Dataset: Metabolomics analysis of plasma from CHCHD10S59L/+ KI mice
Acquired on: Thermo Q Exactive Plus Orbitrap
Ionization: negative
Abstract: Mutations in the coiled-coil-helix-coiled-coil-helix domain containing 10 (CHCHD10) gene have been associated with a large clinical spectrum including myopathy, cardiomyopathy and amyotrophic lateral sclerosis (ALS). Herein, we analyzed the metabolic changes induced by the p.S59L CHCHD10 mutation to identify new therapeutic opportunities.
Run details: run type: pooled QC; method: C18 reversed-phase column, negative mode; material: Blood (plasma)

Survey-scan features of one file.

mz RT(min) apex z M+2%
308.864 0.02 3.6e6 - -
134.894 0.36 1.3e6 - -
117.927 0.51 5.1e6 - -
261.851 0.52 3.8e6 - -
116.927 0.53 4.5e7 - -
114.933 0.53 2.3e6 - -
99.925 0.53 2.2e6 - -
235.926 0.56 1.0e7 - -
144.922 0.56 2.8e6 - -
118.926 0.58 1.3e6 - -
207.931 0.61 8.1e6 1 -
352.854 0.61 3.5e6 - -
246.887 0.64 2.5e6 - -
275.906 0.64 2.5e6 1 14
291.884 0.64 2.1e6 1 -
365.884 0.65 2.2e6 - -
421.842 0.65 1.5e6 1 -
174.955 0.65 3.3e7 1 1
288.937 0.65 1.7e7 1 13
304.915 0.65 1.1e7 1 5
272.959 0.65 7.6e6 1 25
418.895 0.65 4.8e6 1 15
402.917 0.65 3.3e6 1 28
434.872 0.65 2.6e6 1 13
405.864 0.65 1.8e6 1 13
159.978 0.65 1.5e6 1 4
548.853 0.65 1.4e6 1 21
146.960 0.66 3.8e6 1 -
130.983 0.66 2.2e6 1 -
486.883 0.66 1.4e6 1 15
225.897 0.66 1.4e6 - -
115.920 0.67 2.3e7 1 2
158.978 0.67 1.3e7 1 14
356.924 0.67 2.7e6 1 13
372.902 0.67 2.3e6 1 5
113.925 0.67 1.2e6 - -
132.922 0.67 3.0e6 - -
440.889 0.67 2.1e6 1 -
424.912 0.67 2.0e6 1 12
508.876 0.67 1.3e6 - -
226.966 0.68 8.1e6 1 13
242.944 0.68 7.9e6 1 2
294.954 0.68 5.5e6 1 12
310.932 0.68 4.7e6 1 2
362.941 0.68 6.4e6 1 12
378.918 0.68 5.8e6 1 8
446.906 0.68 2.7e6 1 6
514.893 0.68 2.2e6 1 -
430.929 0.68 1.4e6 1 14
530.867 0.68 2.1e6 1 15
462.880 0.68 1.9e6 1 13
582.880 0.68 1.7e6 - -
666.842 0.68 1.5e6 1 -
394.892 0.69 2.2e6 1 21
598.855 0.69 1.9e6 1 19
740.848 0.72 1.4e6 - -
672.860 0.73 2.7e6 - -
824.809 0.73 1.7e6 1 -
756.822 0.74 3.3e6 1 -
418.881 0.75 1.8e6 - -
316.948 0.76 3.3e7 1 -
180.972 0.76 2.8e7 1 -
384.936 0.76 1.3e7 - -
604.873 0.76 6.5e6 1 10
688.834 0.76 5.4e6 1 17
788.770 0.76 3.2e6 1 34
840.783 0.76 2.5e6 1 23
588.898 0.76 1.9e6 1 -
112.984 0.76 1.4e8 1 1
248.961 0.76 5.5e7 1 2
332.922 0.76 2.9e7 1 7
264.935 0.76 2.7e7 1 7
400.910 0.76 2.0e7 1 7
468.897 0.76 1.8e7 1 8
484.871 0.76 1.7e7 1 14
128.959 0.76 1.6e7 1 7
416.884 0.76 1.5e7 1 -
348.896 0.76 1.4e7 1 13
552.859 0.76 1.4e7 1 17
536.885 0.76 1.1e7 - -
500.845 0.76 9.4e6 1 19
568.833 0.76 9.4e6 1 21
620.846 0.76 9.4e6 1 17
636.820 0.76 7.9e6 1 28
452.923 0.76 7.2e6 1 3
196.946 0.76 6.1e6 1 9
704.808 0.76 6.0e6 1 24
280.909 0.76 6.0e6 1 16
432.858 0.76 5.1e6 1 20
720.782 0.76 4.7e6 1 24
772.796 0.76 4.6e6 1 21
652.794 0.76 3.7e6 1 34
520.911 0.76 3.5e6 1 -
516.819 0.76 2.3e6 1 32
804.744 0.76 1.9e6 1 41
856.757 0.76 1.9e6 1 -
584.807 0.77 3.7e6 1 33
364.870 0.77 3.0e6 1 23
736.756 0.77 1.6e6 1 38
668.768 0.77 1.4e6 - -
